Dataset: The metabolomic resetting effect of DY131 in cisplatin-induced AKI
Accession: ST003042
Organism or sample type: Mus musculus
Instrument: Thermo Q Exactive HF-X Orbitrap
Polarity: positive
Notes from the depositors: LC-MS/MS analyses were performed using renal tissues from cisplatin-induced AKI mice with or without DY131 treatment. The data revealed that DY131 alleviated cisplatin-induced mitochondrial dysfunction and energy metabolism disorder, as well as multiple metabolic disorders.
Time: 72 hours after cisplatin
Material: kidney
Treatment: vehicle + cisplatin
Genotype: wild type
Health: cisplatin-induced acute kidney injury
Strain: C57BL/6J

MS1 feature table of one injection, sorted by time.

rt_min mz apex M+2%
7.32 332.1 9.6e4 -
7.32 113.0 9.2e4 -
7.32 260.1 4.1e4 -
7.32 107.1 2.3e4 -
7.34 248.1 2.8e5 -
7.34 309.1 7.7e4 -
7.34 331.1 6.3e4 -
7.34 190.1 5.4e4 -
7.34 210.1 3.6e4 -
7.34 366.1 2.9e4 -
7.34 115.1 2.6e4 -
7.34 179.1 1.9e4 -
7.35 284.2 6.7e4 -
7.35 221.1 3.7e4 -
7.35 305.1 2.8e4 -
7.35 318.0 2.5e4 -
7.37 373.1 5.1e4 -
7.37 552.2 2.7e4 -
7.37 271.1 2.5e4 -
7.37 244.1 1.7e4 -
7.38 347.2 3.8e5 -
7.38 276.1 2.7e5 -
7.38 142.0 2.6e5 -
7.38 159.1 8.2e4 -
7.38 131.1 5.2e4 -
7.38 278.1 4.2e4 -
7.38 295.1 3.2e4 -
7.40 83.1 2.4e5 -
7.40 582.1 1.7e5 -
7.40 139.1 1.2e5 -
7.40 575.1 5.1e4 -
7.40 287.1 3.4e4 -
7.40 76.1 1.2e4 -
7.42 238.1 1.4e5 -
7.42 365.2 1.4e5 -
7.42 361.2 7.1e4 -
7.42 109.1 6.9e4 -
7.42 191.1 6.0e4 -
7.42 374.1 5.5e4 -
7.42 212.2 4.2e4 -
7.43 182.1 3.6e5 -
7.43 388.2 5.0e4 -
7.43 172.1 3.9e4 -
7.43 810.1 3.7e4 -
7.45 285.1 3.4e5 -
7.45 143.1 1.7e5 -
7.45 500.1 1.3e5 -
7.45 562.1 8.1e4 -
7.45 265.0 3.1e4 -
7.46 225.2 1.1e5 -
7.46 289.2 1.1e5 -
7.46 389.2 9.3e4 -
7.48 310.2 4.1e5 -
7.49 264.0 2.4e5 -
7.49 370.1 1.9e5 -
7.49 184.1 1.8e5 -
7.49 255.1 1.7e5 -
7.49 468.1 1.5e5 -
7.49 412.1 1.1e5 -
7.49 223.1 6.8e4 -
7.49 380.1 6.5e4 -
7.49 530.1 5.2e4 -
7.49 467.0 3.8e4 -
7.49 450.1 3.7e4 -
7.49 269.1 3.6e4 -
7.49 177.1 2.9e4 -
7.49 161.0 2.1e4 -
7.51 426.0 2.1e5 -
7.51 282.1 1.1e5 -
7.51 191.0 4.8e4 -
7.51 233.1 3.9e4 -
7.51 80.0 3.5e4 -
7.53 298.1 1.6e5 -
7.53 346.1 5.4e4 -
7.53 317.1 2.5e4 -
7.53 217.1 2.5e4 -
7.53 211.1 1.9e4 -
7.54 332.1 4.0e5 -
7.54 293.0 1.2e4 -
7.56 96.0 3.6e5 -
7.56 168.1 1.9e5 -
7.56 195.0 1.8e5 -
7.56 630.1 1.5e5 -
7.56 405.0 1.3e5 -
7.56 427.0 8.9e4 -
7.56 304.0 8.7e4 -
7.56 257.0 6.9e4 -
7.56 625.1 6.9e4 -
7.56 127.1 5.1e4 -
7.56 422.0 4.5e4 -
7.56 260.0 4.5e4 -
7.56 646.0 3.6e4 -
7.56 200.1 3.5e4 -
7.56 251.0 3.3e4 -
7.56 309.2 1.5e4 -
7.57 288.3 2.2e5 -
7.57 126.1 2.1e5 -
7.57 263.0 1.6e5 -
7.57 498.1 3.4e4 -
7.57 343.1 2.0e4 -
7.57 82.1 1.3e4 -
7.57 320.1 1.3e4 -
7.59 261.1 3.3e5 -
7.59 310.1 1.0e5 -
7.59 546.2 6.0e4 -
7.59 212.2 4.4e4 -
7.59 508.1 3.9e4 -
7.59 395.2 3.3e4 -
7.59 652.0 2.4e4 -
7.59 221.1 2.2e4 -
7.59 366.1 1.9e4 -
7.60 664.1 2.9e5 -
7.60 361.1 2.1e5 -
7.60 364.1 1.3e5 -
7.60 184.1 1.1e5 -
7.60 336.1 3.9e4 -
7.62 382.1 4.9e4 -
7.62 238.2 2.3e4 -
7.64 182.1 2.4e5 -
7.64 279.0 1.8e4 -
7.65 106.1 6.2e4 -
7.65 229.1 4.2e4 -
7.65 243.1 2.9e4 -
7.65 842.1 2.4e4 -
7.65 260.1 2.0e4 -
7.67 256.3 5.4e4 -
7.67 133.1 4.9e4 -
7.67 253.0 4.7e4 -
7.67 163.1 4.1e4 -
7.67 287.1 4.0e4 -
7.67 159.1 2.6e4 -
7.67 436.1 1.9e4 -
7.67 210.1 1.7e4 -
7.68 375.1 1.3e5 -
7.68 266.1 8.6e4 -
7.68 233.1 7.8e4 -
7.68 369.0 6.5e4 -
7.68 196.0 6.2e4 -
7.68 620.1 4.5e4 -
7.68 289.3 4.0e4 -
7.68 326.1 2.3e4 -
7.68 493.1 1.7e4 -
7.68 254.1 1.6e4 -
7.70 302.1 3.3e5 -
7.70 284.1 2.9e5 -
7.70 325.0 2.3e5 -
7.70 319.1 1.3e5 -
7.70 268.1 4.8e4 -
7.70 199.0 4.3e4 -
7.70 177.1 3.2e4 -
7.70 105.1 2.7e4 -
7.70 93.0 2.1e4 -
7.71 265.0 2.5e5 -
7.71 568.2 2.0e5 -
7.71 341.0 1.7e5 -
7.71 546.2 1.6e5 -
7.71 143.1 1.6e5 -
7.71 420.2 1.5e5 -
7.71 282.1 1.5e5 -
7.71 563.2 5.9e4 -
7.71 528.2 5.3e4 -
7.71 408.2 2.7e4 -
7.73 363.1 3.3e5 -
7.73 138.1 2.4e5 -
7.73 511.1 1.3e5 -
7.73 423.0 9.9e4 -
7.73 465.1 5.2e4 -
7.73 441.1 2.6e4 -
7.73 217.1 2.5e4 -
7.73 211.1 2.0e4 -
7.75 212.0 4.2e5 -
7.75 225.2 9.4e4 -
7.75 300.1 7.0e4 -
7.75 202.1 6.9e4 -
7.75 192.0 6.8e4 -
7.75 284.2 5.8e4 -
7.75 273.1 3.7e4 -
7.75 398.1 3.1e4 -
7.75 327.1 2.6e4 -
7.75 198.1 2.0e4 -
7.75 267.1 1.5e4 -
7.76 204.1 3.8e5 -
7.76 186.1 2.2e5 -
7.76 140.1 5.8e4 -
7.76 210.0 4.7e4 -
7.76 209.2 4.6e4 -
7.76 232.1 3.1e4 -
7.78 405.0 3.9e5 -
7.78 584.1 1.2e5 -
7.78 153.1 9.3e4 -
7.78 422.0 5.6e4 -
7.78 304.2 4.3e4 -
7.78 589.0 3.6e4 -
7.78 390.2 2.7e4 -
7.78 178.1 2.6e4 -
7.79 358.1 1.8e5 -
7.79 371.0 1.6e5 -
7.79 322.0 1.6e5 -
7.79 697.1 1.1e5 -
7.79 301.1 3.5e4 -
7.79 387.0 3.3e4 -
7.79 661.1 2.7e4 -
7.79 117.1 2.3e4 -
7.79 243.1 2.2e4 -
7.79 314.1 1.8e4 -
7.81 586.2 2.6e5 -
7.81 447.1 2.3e5 -
7.81 324.1 2.2e5 -
7.81 228.0 4.8e4 -
7.82 334.1 6.6e4 -
7.82 315.1 4.9e4 -
7.82 427.0 4.0e4 -
7.82 428.2 3.5e4 -
7.82 293.1 1.8e4 -
7.82 499.0 1.8e4 -
7.82 269.1 1.4e4 -
7.84 456.8 7.9e4 -
7.84 291.1 5.8e4 -
7.84 457.3 2.7e4 -
7.84 195.1 2.1e4 -
7.86 270.1 1.5e5 -
7.86 313.0 1.1e5 -
7.86 214.1 7.0e4 -
7.86 230.1 4.8e4 -
7.86 280.0 4.3e4 -
7.86 299.2 4.2e4 -
7.86 191.1 2.1e4 -
7.86 338.0 2.1e4 -
7.87 302.1 2.3e5 -
7.87 341.0 1.4e5 -
7.87 256.3 5.3e4 -
7.87 266.1 5.3e4 -
7.87 263.1 4.2e4 -
7.87 480.2 3.9e4 -
7.87 441.0 1.2e4 -
7.89 469.1 6.5e4 -
7.89 654.1 5.2e4 -
7.89 200.1 3.1e4 -
7.89 505.2 3.1e4 -
7.89 82.1 1.4e4 -
7.90 176.0 3.3e5 -
7.90 486.1 1.0e5 -
7.90 158.0 6.1e4 -
7.90 106.1 5.2e4 -
7.90 304.2 4.6e4 -
7.90 201.0 3.2e4 -
7.90 260.0 1.7e4 -
7.90 493.1 1.6e4 -
7.90 216.1 8.6e3 -
7.92 281.0 4.9e4 -
7.92 815.1 4.3e4 -
7.92 398.1 2.5e4 -
7.92 295.1 2.5e4 -
7.92 316.9 2.1e4 -
7.94 430.9 1.3e4 -
7.95 631.1 2.6e5 -
7.95 288.3 1.9e5 -
7.95 325.0 6.0e4 -
7.95 372.1 5.1e4 -
7.95 219.0 4.8e4 -
7.95 365.0 2.9e4 -
7.95 303.0 2.7e4 -
7.95 653.1 2.5e4 -
7.95 373.9 2.5e4 -
7.95 390.1 2.3e4 -
7.95 414.9 9.9e3 -
7.97 305.1 2.5e5 -
7.97 274.1 2.0e5 -
7.97 376.1 4.8e4 -
7.97 215.1 1.9e4 -
7.97 311.1 1.5e4 -
7.98 444.0 2.4e4 -
7.98 270.1 1.3e4 -
7.98 280.2 1.3e4 -
8.00 428.0 3.8e5 -
8.00 253.1 1.2e5 -
8.00 478.1 6.3e4 -
8.00 304.1 5.9e4 -
8.00 450.0 2.8e4 -
8.00 189.0 1.7e4 -
8.01 291.1 2.3e5 -
8.01 325.2 1.8e4 -
8.03 380.1 1.3e5 -
8.03 362.1 9.8e4 -
8.03 152.1 8.3e4 -
8.03 168.1 3.6e4 -
8.03 177.1 3.1e4 -
8.03 323.2 2.3e4 -
8.05 364.1 2.9e5 -
8.05 346.1 2.6e5 -
8.05 155.0 2.3e5 -
8.05 164.0 1.7e5 -
8.05 194.1 1.6e5 -
8.05 260.1 1.1e5 -
8.05 299.1 8.8e4 -
8.05 159.1 7.6e4 -
8.05 214.1 7.0e4 -
8.05 487.1 6.4e4 -
8.05 99.0 6.2e4 -
8.05 332.2 3.4e4 -
8.05 423.0 2.2e4 -
8.05 322.2 1.8e4 -
8.05 494.2 1.8e4 -
8.05 119.1 1.5e4 -
8.05 589.0 1.3e4 -
8.06 387.1 1.8e5 -
8.06 327.1 1.2e5 -
8.06 424.1 1.0e5 -
8.06 367.0 8.3e4 -
8.06 220.0 8.2e4 -
8.06 113.1 6.5e4 -
8.06 256.3 6.3e4 -
8.06 244.0 4.5e4 -
8.06 209.2 4.4e4 -
8.06 200.1 4.2e4 -
8.06 183.1 3.5e4 -
8.06 546.0 2.2e4 -
8.06 490.1 1.9e4 -
8.08 225.2 7.4e4 -
8.08 377.1 3.0e4 -
8.08 536.2 2.4e4 -
8.08 210.1 1.6e4 -
8.09 240.0 9.3e4 -
8.09 470.2 2.9e4 -
8.11 290.1 1.7e5 -
8.11 334.1 1.1e5 -
8.11 335.1 7.5e4 -
8.12 263.1 2.5e5 -
8.12 321.1 1.1e5 -
8.12 320.1 4.9e4 -
8.12 212.2 4.8e4 -
8.12 289.3 4.1e4 -
8.12 303.0 3.3e4 -
8.12 856.1 2.8e4 -
8.12 628.1 2.4e4 -
8.12 275.1 1.9e4 -
8.12 135.1 1.2e4 -
8.14 187.1 4.6e4 -
8.14 243.0 3.9e4 -
8.14 243.1 2.9e4 -
8.14 181.2 2.8e4 -
8.16 292.1 3.3e5 -
8.16 74.1 2.9e4 -
8.17 225.2 6.3e4 -
8.17 228.2 4.9e4 -
8.17 313.1 2.6e4 -
8.17 207.2 2.4e4 -
8.17 193.0 1.7e4 -
8.17 307.0 1.5e4 -
8.17 218.1 1.4e4 -
8.19 405.2 1.5e5 -
8.19 447.1 3.4e4 -
8.19 405.0 1.9e4 -
8.19 281.0 1.4e4 -
8.20 140.1 4.1e4 -
8.22 425.0 1.0e5 -
8.22 443.0 5.3e4 -
8.22 326.2 2.4e4 -
8.23 370.1 2.0e5 -
8.23 276.2 1.0e5 -
8.23 236.1 5.5e4 -
8.25 240.1 2.5e5 -
8.25 399.1 1.5e5 -
8.25 605.3 9.8e4 -
8.25 80.0 4.1e4 -
8.28 99.0 3.4e5 -
8.28 183.4 2.7e5 -
8.28 427.1 2.0e5 -
8.28 389.1 1.8e5 -
8.28 140.0 1.6e5 -
8.30 166.0 2.8e5 -
8.30 184.8 2.6e5 -
8.30 235.1 1.4e5 -
8.30 155.1 7.8e4 -
8.30 209.2 5.8e4 -
8.30 146.1 5.6e4 -
8.31 441.0 5.9e4 -
8.33 338.1 3.6e5 -
8.33 340.0 1.4e5 -
8.33 319.2 1.2e5 -
8.33 225.2 1.0e5 -
8.33 342.0 7.4e4 -
8.34 74.1 4.2e4 -
8.36 238.1 2.0e5 -
8.36 174.1 1.1e5 -
8.37 378.0 2.0e5 -
8.37 318.2 1.6e5 -
8.37 207.1 3.5e4 -
8.40 224.1 3.4e4 -
8.40 419.3 2.9e4 -
8.40 272.0 2.1e4 -
8.42 304.1 4.0e5 -
8.42 139.1 9.0e4 -
8.42 172.1 3.5e4 -
8.42 274.2 2.8e4 -
8.44 203.1 1.0e5 -
8.44 225.2 8.3e4 -
8.44 260.0 2.7e4 -
8.44 325.2 2.4e4 -
8.44 307.1 2.2e4 -
